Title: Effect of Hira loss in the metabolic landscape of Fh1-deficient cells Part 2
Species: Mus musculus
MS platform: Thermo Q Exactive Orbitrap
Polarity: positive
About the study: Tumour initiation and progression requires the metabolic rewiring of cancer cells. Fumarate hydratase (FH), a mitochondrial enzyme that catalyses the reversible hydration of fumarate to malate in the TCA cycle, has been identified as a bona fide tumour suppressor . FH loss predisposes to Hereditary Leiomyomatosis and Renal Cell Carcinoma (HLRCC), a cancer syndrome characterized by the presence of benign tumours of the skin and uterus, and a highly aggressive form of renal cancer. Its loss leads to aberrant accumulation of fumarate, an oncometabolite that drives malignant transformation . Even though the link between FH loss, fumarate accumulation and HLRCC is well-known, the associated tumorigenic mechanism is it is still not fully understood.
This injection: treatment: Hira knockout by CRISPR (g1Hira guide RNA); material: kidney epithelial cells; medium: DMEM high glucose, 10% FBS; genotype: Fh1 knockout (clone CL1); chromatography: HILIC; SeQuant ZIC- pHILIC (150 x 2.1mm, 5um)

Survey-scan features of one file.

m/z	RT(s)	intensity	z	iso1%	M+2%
118.090	277	1.1e6	-	-	-
193.095	277	9.4e5	-	-	-
132.142	277	6.4e5	-	-	-
118.052	277	3.8e5	-	-	-
280.139	277	1.9e5	-	-	-
82.065	277	1.7e5	-	-	-
132.086	278	1.4e6	-	-	-
79.021	278	1.3e6	-	-	-
118.073	278	6.9e5	-	-	-
132.119	278	6.8e5	-	-	-
444.270	278	3.5e5	-	-	-
118.101	278	3.4e5	-	-	-
80.049	278	3.2e5	-	-	-
158.154	278	2.2e5	-	-	-
550.709	278	1.8e5	-	-	-
134.106	279	1.5e6	-	-	-
132.061	279	7.5e5	-	-	-
257.148	279	4.9e5	-	-	-
534.327	279	3.8e5	-	-	-
176.066	279	2.8e5	-	-	-
87.093	279	2.2e5	-	-	-
73.065	279	2.1e5	-	-	-
116.107	279	1.6e5	-	-	-
211.069	280	1.1e6	-	-	-
132.117	280	1.1e6	-	-	-
166.107	280	5.7e5	-	-	-
102.091	280	5.5e5	-	-	-
320.181	280	3.0e5	-	-	-
403.112	280	2.5e5	-	-	-
192.024	280	2.4e5	-	-	-
212.128	280	1.8e5	-	-	-
130.050	282	1.4e6	-	-	-
79.021	282	1.2e6	-	-	-
343.190	282	8.3e5	1	21	-
132.143	282	8.2e5	-	-	-
172.060	282	6.0e5	-	-	-
176.139	282	3.4e5	-	-	-
115.075	282	3.0e5	-	-	-
209.069	282	2.2e5	-	-	-
438.378	282	1.8e5	-	-	-
462.097	282	1.5e5	-	-	-
425.178	282	1.5e5	-	-	-
82.053	283	3.3e5	-	-	-
132.087	284	7.5e5	-	-	-
269.088	284	3.9e5	-	-	-
86.099	284	3.3e5	-	-	-
137.046	285	9.4e5	-	-	-
291.070	285	7.9e5	-	-	-
88.076	285	5.6e5	-	-	-
307.044	285	2.5e5	-	-	-
408.209	285	2.5e5	-	-	-
132.062	285	2.1e5	-	-	-
105.074	285	1.8e5	-	-	-
164.092	287	5.2e5	-	-	-
212.079	287	1.9e5	-	-	-
147.076	287	1.5e5	-	-	-
87.100	288	1.3e6	-	-	-
248.149	288	5.5e5	-	-	-
102.091	288	4.3e5	-	-	-
150.007	288	2.2e5	-	-	-
502.157	288	2.0e5	-	-	-
268.104	288	1.7e5	-	-	-
200.176	288	1.5e5	-	-	-
150.051	289	1.1e6	-	-	-
212.106	289	4.2e5	-	-	-
150.047	289	3.4e5	-	-	-
300.201	289	1.8e5	-	-	-
264.124	289	1.4e5	-	-	-
133.026	290	3.0e5	-	-	-
227.114	290	2.9e5	-	-	-
290.086	290	1.7e5	-	-	-
382.200	292	4.0e5	-	-	-
81.045	292	4.0e5	-	-	-
424.186	292	2.9e5	-	-	-
405.110	292	2.4e5	-	-	-
338.138	292	1.4e5	-	-	-
227.064	293	4.4e5	-	-	-
194.048	293	4.4e5	-	-	-
176.037	293	2.2e5	-	-	-
133.024	293	2.1e5	-	-	-
445.666	293	1.9e5	-	-	-
202.180	293	1.4e5	-	-	-
250.051	294	1.4e6	1	10	11
134.031	294	5.8e5	-	-	-
308.091	294	1.6e5	-	-	-
438.151	294	1.5e5	-	-	-
151.058	295	1.6e6	-	-	-
191.085	295	6.0e5	-	-	-
447.159	295	2.5e5	-	-	-
462.227	295	2.1e5	-	-	-
188.035	295	1.8e5	-	-	-
340.122	295	1.5e5	-	-	-
482.405	295	1.3e5	-	-	-
423.183	297	1.4e6	-	-	-
146.027	297	6.8e5	-	-	-
102.037	297	5.4e5	-	-	-
552.283	297	3.0e5	-	-	-
87.026	297	2.3e5	-	-	-
120.048	297	2.2e5	-	-	-
212.064	297	2.1e5	-	-	-
